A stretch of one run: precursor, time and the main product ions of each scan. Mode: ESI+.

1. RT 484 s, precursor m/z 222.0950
TALL: 121.0994, 165.0699, 207.0673, 207.1036
MEDIUM: 75.0257, 85.0656, 91.0574, 95.0824, 95.9659, 103.0565, 105.0297, 107.0893, 110.1133, 111.0863, 112.0751, 117.0676, 120.0822, 122.0987, 123.0854, 124.9448, 125.0604, 129.0679, 140.1172, 140.9695, 151.0539, 153.0245, 165.0795, 166.0842, 180.0842, 192.0774, 195.1157, 196.1125, 208.0842, 208.1026, 208.1161, 217.9618

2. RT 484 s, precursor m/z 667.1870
TALL: 121.0342, 175.0874, 213.2032, 217.1302, 219.0996, 235.0848, 260.1306, 265.0996, 265.1145, 300.2985, 331.1785, 377.2122, 389.1372, 413.1224, 450.2530, 453.1191, 453.1880, 453.4822, 457.2216, 471.1672, 471.1853, 508.9740, 533.2888, 591.1362, 592.4026, 596.2872, 614.4827, 621.5888, 623.6539
MEDIUM: 149.0206, 403.1633, 415.2683, 471.3005, 472.2091, 586.3452, 611.2780

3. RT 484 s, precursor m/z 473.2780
TALL: 206.0460, 268.2639, 335.3038
MEDIUM: 269.2680
SHORT: 336.3079

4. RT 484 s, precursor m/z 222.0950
TALL: 121.1092, 161.1049, 165.0827, 167.0926, 207.0982, 207.1231, 208.0907, 208.1096
MEDIUM: 79.0552, 95.9730, 100.9362, 108.0826, 110.0541, 111.1081, 111.9521, 115.0496, 117.0706, 121.0994, 123.0436, 123.0800, 129.0748, 131.0901, 135.0901, 135.1206, 141.0651, 145.1018, 149.0179, 161.0482, 181.0653, 182.0997, 182.1110, 193.0900, 195.1235, 195.1424, 208.1247, 222.0976

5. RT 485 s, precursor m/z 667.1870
TALL: 189.0580, 215.1378, 265.1026, 330.1135, 334.1795, 335.2682, 387.1328, 395.0993, 445.8380, 450.4232, 453.1257, 461.1214, 465.2620, 471.7997, 473.3047, 473.7929, 474.3092, 481.3180, 499.7380, 502.2346, 543.2814, 559.1899, 567.1540, 574.6623, 590.2715, 614.2887, 617.2509, 617.3959, 627.0444, 627.2656, 633.3710, 647.4450, 649.3532, 650.3564

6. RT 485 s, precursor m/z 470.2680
TALL: 268.2642, 313.3226
MEDIUM: 269.2660

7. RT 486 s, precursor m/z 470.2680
TALL: 268.2652
MEDIUM: 269.2690, 313.3193, 313.3320, 314.3293, 347.1244, 351.1410, 351.1543, 360.0157
SHORT: 411.2053

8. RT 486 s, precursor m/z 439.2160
TALL: 189.0631, 268.2647, 327.1483, 399.2002, 399.2173, 439.2137
MEDIUM: 109.1226, 146.1210, 157.0511, 173.0960, 208.1571, 214.1034, 217.1561, 223.0577, 231.1159, 232.1345, 269.2685, 276.2327, 293.1945, 317.1188, 321.2566, 335.2027, 336.2280, 363.8787, 375.2914, 379.1732, 381.2320, 391.3163, 398.1712, 399.1588, 405.2611, 411.1673, 413.1406, 413.1554, 419.1915, 423.2860

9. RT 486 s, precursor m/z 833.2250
TALL: 833.2253
SHORT: 145.0510, 187.1391, 229.0402, 229.0540, 295.1770, 324.1644, 337.1120, 369.1944, 415.1711, 426.3194, 470.1540, 531.9132, 535.1170, 544.2951, 592.2869, 605.3906, 609.2914, 616.7266, 643.3300, 643.8753, 650.3126, 652.8542, 671.2987, 674.4141, 705.9212, 706.2329, 715.3227, 723.5818, 758.1850, 761.2382, 782.0795, 811.8704, 814.9760, 815.4284, 816.2294

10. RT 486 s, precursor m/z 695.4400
TALL: 118.9248, 133.0838, 186.0941, 207.0722, 215.0845, 265.1081, 274.2467, 290.1346, 310.2888, 335.1961, 348.1562, 391.2415, 412.2532, 459.1561, 459.2361, 461.6729, 463.6696, 471.1738, 473.1741, 488.2728, 501.7631, 540.5994, 553.2676, 575.2875, 603.2236, 623.4415, 638.3412, 640.2696, 650.3625, 654.3251

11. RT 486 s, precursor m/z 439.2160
TALL: 123.1183, 173.0248, 179.1066, 218.1116, 258.1225, 268.2590, 285.1477, 327.1375, 398.1693, 399.2013, 411.1976
MEDIUM: 100.1129, 105.0727, 148.0752, 164.1124, 178.1104, 183.1085, 203.0746, 203.1003, 210.0471, 237.1236, 240.1207, 263.1323, 265.1158, 273.1759, 276.0726, 280.0986, 287.1666, 298.1787, 332.1733, 337.1198, 338.2070, 371.1874, 375.2171, 398.2204, 421.2568

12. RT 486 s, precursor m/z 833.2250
TALL: 833.2250
SHORT: 135.0786, 178.0842, 193.8921, 228.2650, 229.0468, 265.1125, 277.0733, 310.1594, 388.1563, 413.1180, 421.1070, 421.1205, 438.9331, 495.2542, 546.1975, 550.2495, 579.1859, 590.1428, 609.1340, 610.2291, 623.2903, 627.1436, 627.1691, 635.6728, 653.6264, 718.7115, 765.4645, 768.4848, 788.2861, 789.4041, 792.7790, 816.2480, 817.0067, 824.4050, 825.3517

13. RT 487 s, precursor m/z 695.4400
TALL: 137.0691, 143.0996, 207.0610, 248.1031, 250.1639, 283.1425, 303.1801, 333.2175, 334.1546, 341.1131, 347.1857, 349.1731, 354.2177, 364.1254, 395.1292, 413.1276, 429.1765, 441.1293, 451.2475, 456.2661, 459.2276, 485.1447, 491.2004, 499.3109, 504.2331, 526.3229, 580.2319, 583.2248, 595.1592, 601.3097, 606.3248, 619.3527, 635.2009, 651.0670, 654.8580, 669.4623

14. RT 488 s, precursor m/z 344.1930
TALL: 109.1020, 124.0791, 147.1242, 194.0678, 199.1607, 217.1252, 234.1446, 262.1383, 262.1490, 316.2339
MEDIUM: 82.0308, 91.0541, 105.0733, 116.0541, 131.0823, 145.0993, 146.0999, 148.0771, 173.1285, 173.1379, 180.1025, 188.1147, 188.1223, 188.1519, 189.1309, 199.1109, 207.1108, 223.1126, 225.0888, 227.1116, 234.1557, 285.1928, 303.1620, 304.1792, 326.2270, 327.1136

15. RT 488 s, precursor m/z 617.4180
TALL: 437.3738, 438.3778
MEDIUM: 112.1100, 346.1848, 346.2042, 437.4030, 456.3880
SHORT: 112.1149, 166.1299, 262.1837, 468.7553, 515.2773, 531.0515

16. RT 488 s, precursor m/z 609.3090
TALL: 89.0639, 113.1117, 123.0821, 201.0792, 239.2024, 265.1017, 274.2228, 275.1173, 297.1076, 298.1269, 329.1510, 334.0837, 345.1699, 412.1452, 418.2700, 428.0835, 446.2289, 454.1139, 473.3098, 508.0711, 519.8601, 525.0322, 547.2496, 563.3317, 573.2571, 578.4262, 580.2884, 581.1572, 589.9699, 591.1849, 592.3677, 592.4362, 593.4163, 603.3972

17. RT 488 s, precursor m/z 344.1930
TALL: 124.0741, 173.1351, 234.1493, 262.1449, 262.1566
MEDIUM: 57.0727, 67.0582, 87.0491, 97.0482, 105.0752, 109.0688, 122.0563, 124.0822, 125.1107, 148.1248, 149.0608, 152.1138, 161.0978, 169.1001, 171.1130, 172.1322, 174.1042, 189.0929, 216.1425, 217.1226, 232.1825, 235.1509, 243.0349, 244.1398, 261.1784, 263.1435, 283.1644, 303.1584, 316.1285, 316.2266, 316.2506

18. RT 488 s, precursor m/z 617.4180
TALL: 437.3758
MEDIUM: 166.1217, 265.1030, 340.2913, 346.1832, 355.2930, 355.3095, 434.8462, 438.3854, 439.3856, 455.3775, 471.1605, 600.3132
SHORT: 83.0807, 184.1338, 207.0782, 306.2664, 559.1943, 572.3572, 615.6546

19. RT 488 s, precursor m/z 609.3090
TALL: 161.1083, 167.0138, 195.8591, 196.1761, 204.0266, 211.1256, 274.2185, 281.0672, 287.1338, 299.0962, 301.2136, 307.2329, 322.1471, 327.7114, 328.1526, 331.2551, 340.1061, 342.3132, 345.1199, 378.0320, 403.1579, 445.2612, 461.2059, 485.2469, 485.9722, 494.9670, 533.7676, 534.1564, 535.7955, 559.2853, 563.1315, 578.2725, 578.7228, 583.2886, 592.3605

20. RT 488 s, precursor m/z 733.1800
TALL: 733.1893
MEDIUM: 265.1122
SHORT: 99.9867, 119.0833, 133.0850, 189.0630, 219.0796, 233.1729, 250.1060, 274.1182, 281.1433, 281.1662, 332.1747, 376.2021, 419.1472, 433.0330, 506.3557, 514.1943, 525.2802, 542.2792, 556.7529, 558.7133, 581.4883, 585.1806, 615.7724, 640.9560, 644.2606, 667.2633, 675.1549, 679.3467, 679.3978, 693.9335, 699.2395, 711.8489, 715.4538, 715.5532

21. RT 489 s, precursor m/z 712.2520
TALL: 207.0656, 265.1091
MEDIUM: 149.0206, 189.0573, 207.0822, 208.0663, 266.1199, 322.0874, 428.2285, 471.1617, 537.7342, 568.4180, 589.9723, 626.0109, 650.2915, 652.2490, 678.2122, 695.3203, 695.3783
SHORT: 191.1437, 468.2323, 505.2937, 626.1835, 645.8203, 712.2476

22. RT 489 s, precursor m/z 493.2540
TALL: 313.2364, 316.7239, 395.2383, 475.2579, 493.2538
MEDIUM: 100.0847, 133.0638, 149.0251, 168.0863, 184.1675, 225.0695, 231.1727, 235.1781, 240.1012, 265.1178, 290.1795, 307.1779, 310.2734, 322.1486, 342.1131, 351.1442, 355.9168, 368.2522, 376.2200, 393.1992, 393.2177, 395.1366, 395.2621, 396.2405, 413.2739, 435.2707, 449.2230, 457.2126, 459.1949, 476.1411, 476.2238

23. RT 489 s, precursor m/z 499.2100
TALL: 70.0732, 99.0509, 136.1111, 164.1373, 194.1460, 201.1228, 210.0648, 220.1323, 237.1363, 244.1416, 247.0729, 255.0885, 261.1305, 281.1168, 289.1003, 310.2929, 319.0876, 327.1449, 350.1306, 359.2531, 381.1957, 383.0970, 385.1828, 394.2566, 400.7342, 404.7711, 411.2027, 412.2668, 425.3021, 453.2116, 463.2380, 468.2520, 473.9915, 481.2927, 490.2471, 491.2722

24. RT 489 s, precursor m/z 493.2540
TALL: 313.2336, 395.2369, 475.2562
MEDIUM: 103.0410, 105.0732, 121.1077, 140.0892, 149.0922, 151.0797, 245.0734, 246.9289, 255.1233, 269.1541, 271.1397, 274.1404, 280.2401, 290.1536, 305.2485, 310.2779, 313.2534, 316.1485, 329.2252, 341.1830, 342.1468, 354.4001, 363.1638, 363.2457, 376.2852, 407.1267, 409.6617, 435.2836, 437.2023, 463.7510, 475.2241, 475.2807, 476.2570

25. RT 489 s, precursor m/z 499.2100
TALL: 101.0597, 135.1155, 149.0289, 174.1264, 179.0661, 182.1602, 200.0954, 223.1304, 227.0958, 228.0732, 231.1617, 240.2268, 250.1684, 258.2774, 271.1685, 281.1329, 282.0424, 295.1476, 305.1073, 317.2318, 322.1130, 336.1132, 360.1845, 373.2347, 380.2074, 382.1273, 383.1912, 387.1833, 388.6773, 407.1035, 415.1762, 436.3392, 438.2175, 455.3073, 461.2433, 482.1890

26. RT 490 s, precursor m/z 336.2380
TALL: 254.1906
MEDIUM: 227.1777, 255.1924, 255.2040

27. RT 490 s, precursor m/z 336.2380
TALL: 254.1913
MEDIUM: 203.1037, 255.1954, 318.1722
SHORT: 83.0862, 119.0969, 172.1163, 187.1186, 237.0599, 262.1529, 277.1788

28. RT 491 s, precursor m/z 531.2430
TALL: 183.0431, 186.1316, 193.1302, 203.0310, 236.0820, 242.0540, 243.1761, 247.1050, 248.1629, 265.1043, 265.1216, 281.1593, 287.1089, 289.1521, 293.0702, 299.1775, 306.2316, 307.2113, 320.3076, 326.1335, 346.1723, 374.1764, 374.2513, 387.1776, 387.9484, 403.8683, 409.6867, 441.3136, 445.1604, 450.0045, 492.2037, 501.3045, 513.3239, 513.4615, 514.2457, 521.8901

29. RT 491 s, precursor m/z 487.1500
TALL: 100.1083, 124.0751, 145.0507, 149.0987, 151.1001, 161.0941, 163.0777, 174.0826, 184.0745, 209.1405, 221.1611, 247.0577, 247.1402, 254.1305, 278.2374, 279.0303, 279.1145, 291.1928, 307.1472, 309.1665, 323.2917, 326.2237, 335.1927, 339.1659, 359.2118, 363.2336, 364.2635, 387.1768, 387.3042, 400.1371, 429.1828, 430.2039, 442.2883, 446.2261, 458.3145, 469.2448

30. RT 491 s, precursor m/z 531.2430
TALL: 89.0668, 189.0928, 226.1849, 237.1898, 247.0565, 247.0707, 249.1856, 254.1522, 279.1273, 285.2224, 293.2141, 299.1121, 301.1605, 307.1945, 323.0716, 324.1775, 325.1092, 344.1671, 347.1849, 370.2336, 373.3845, 376.2266, 411.2021, 411.3117, 417.7048, 446.1708, 487.2497, 490.2195, 490.3341, 491.2888
MEDIUM: 154.1221, 217.1007, 247.1373, 290.0743, 296.1161, 491.2001

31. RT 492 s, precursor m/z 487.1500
TALL: 87.0477, 100.1101, 100.1163, 133.0874, 140.1116, 145.0989, 152.0748, 152.0982, 178.9183, 207.0975, 214.9180, 231.2011, 238.1612, 265.1705, 275.0218, 278.9540, 279.1221, 291.1163, 327.1320, 359.2275, 361.1779, 370.2441, 379.1643, 404.2759, 405.1690, 414.1968, 429.1874, 429.2048, 430.2045, 441.2160, 442.2080, 443.2276, 446.3120, 447.2092, 451.2764, 469.2841

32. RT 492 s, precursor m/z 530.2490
TALL: 111.0875, 115.0968, 139.0778, 149.0247, 168.0806, 191.0392, 205.0488, 207.7770, 247.0589, 247.0757, 247.7389, 248.1074, 253.1238, 265.1421, 273.1445, 298.1515, 306.2043, 307.2178, 357.1560, 417.1482, 421.3801, 427.2404, 430.3510, 432.1410, 439.1412, 443.2862, 447.1184, 455.0643, 460.3548, 471.2767, 478.2568, 489.2941, 495.4048, 501.7567, 513.3018, 530.2565

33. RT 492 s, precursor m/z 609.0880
TALL: 89.0662, 135.0857, 201.0742, 207.0652, 229.0478, 249.1532, 263.1700, 273.0883, 311.1984, 330.1701, 332.2026, 398.2354, 414.6775, 424.1981, 436.3431, 451.1668, 474.1975, 488.2253, 565.3674, 591.3526, 592.7531
MEDIUM: 156.1362, 211.1760, 232.1686, 233.1472, 344.1314, 420.2040, 426.2078, 456.7396, 476.2124, 489.2124, 505.2207, 522.2814, 545.3184, 567.2546, 604.0343

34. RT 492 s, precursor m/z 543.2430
TALL: 100.1182, 121.0629, 135.0846, 191.1461, 203.0817, 239.0941, 240.1277, 266.1841, 279.1595, 286.1719, 289.2209, 292.0948, 338.1666, 356.1069, 367.1949, 401.1883, 408.1896, 424.7250, 457.1542, 458.2135, 462.9238, 468.9906, 469.2557, 479.2809, 479.2953, 485.2638, 493.7524, 502.2557, 507.2912, 523.2366, 525.3041, 525.7202, 526.2531, 535.2789, 535.2968

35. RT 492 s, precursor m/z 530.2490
TALL: 98.9900, 149.0195, 157.1124, 185.1030, 202.1364, 210.0914, 223.1397, 229.0464, 232.1049, 239.0968, 242.0338, 248.0638, 252.1523, 261.0547, 279.1270, 305.2040, 306.2098, 307.2094, 308.2246, 315.1089, 318.0682, 327.2680, 333.1627, 341.1517, 385.3206, 400.2161, 411.2000, 428.2445, 431.1562, 455.2307, 483.3140, 484.2530, 484.8537, 485.1202, 487.2475, 494.3404

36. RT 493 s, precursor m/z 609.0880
TALL: 107.0844, 114.0884, 207.0679, 238.0708, 256.1525, 267.1381, 319.1994, 327.1236, 328.1377, 357.2164, 357.2727, 386.8744, 403.1049, 413.1237, 421.2277, 432.7125, 439.0370, 448.7466, 453.1311, 456.8829, 470.2820, 481.8036, 516.1057, 522.1924, 527.1559, 551.1883, 551.3046, 551.8597, 563.2598, 566.3474, 569.2775, 591.1786

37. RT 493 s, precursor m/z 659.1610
TALL: 111.0831, 159.0747, 171.0566, 207.0670, 229.0488, 239.1438, 265.1106, 311.1392, 356.0774, 393.2561, 413.1159, 413.1566, 429.1291, 435.1184, 482.1259, 502.2641, 511.1462, 511.1686, 542.1556, 609.6114, 610.2330, 614.2859
MEDIUM: 121.0374, 166.1298, 208.0694, 282.2861, 321.0164, 396.0939, 483.3109, 487.2587, 512.1703, 597.2271, 637.7725, 646.9610

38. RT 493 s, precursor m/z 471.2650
TALL: 268.2628, 471.2596
MEDIUM: 121.0331, 125.0335, 189.0950, 190.0572, 198.1469, 204.0312, 205.0857, 220.1109, 235.1750, 245.2304, 269.2654, 276.1646, 279.1743, 307.1554, 335.3104, 336.2968, 350.0114, 351.1307, 351.1483, 367.1290, 368.9650, 400.1980, 408.3233, 412.3203, 431.2074, 432.1938, 437.2600
SHORT: 122.0532, 204.0493, 207.0661, 346.1877, 361.1911, 454.3080, 455.1819

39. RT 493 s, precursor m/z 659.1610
TALL: 147.1261, 149.0260, 151.0716, 161.0996, 171.0632, 197.1929, 207.0664, 229.0433, 229.0593, 230.0548, 247.0592, 247.1405, 265.1025, 353.1891, 355.0766, 382.1540, 395.2599, 407.2026, 407.7082, 408.1969, 413.1139, 413.1372, 436.1072, 453.5446, 457.1702, 459.2712, 471.1721, 498.3395, 511.1577, 526.2970, 542.0658, 580.8931, 607.8109, 608.7782, 618.2687, 653.6633

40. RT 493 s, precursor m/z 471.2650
TALL: 268.2639, 268.2744, 369.1666, 471.2640
MEDIUM: 81.0607, 137.1021, 163.1516, 183.0849, 203.1525, 207.0650, 213.0952, 217.1628, 225.1157, 227.1691, 253.1525, 255.2205, 260.2010, 265.1110, 283.0919, 284.0844, 301.1487, 306.1870, 307.1545, 334.2391, 335.3098, 351.1341, 351.1547, 355.2498, 367.1864, 369.1228, 376.7935, 390.9668, 391.1799, 411.2017, 412.2062, 431.2120

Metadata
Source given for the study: cover crops
Preparation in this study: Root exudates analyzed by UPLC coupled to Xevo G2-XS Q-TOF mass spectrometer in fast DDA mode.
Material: root exudate
Data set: CoverCrop RootExudates LCMS/MS DDA
MassIVE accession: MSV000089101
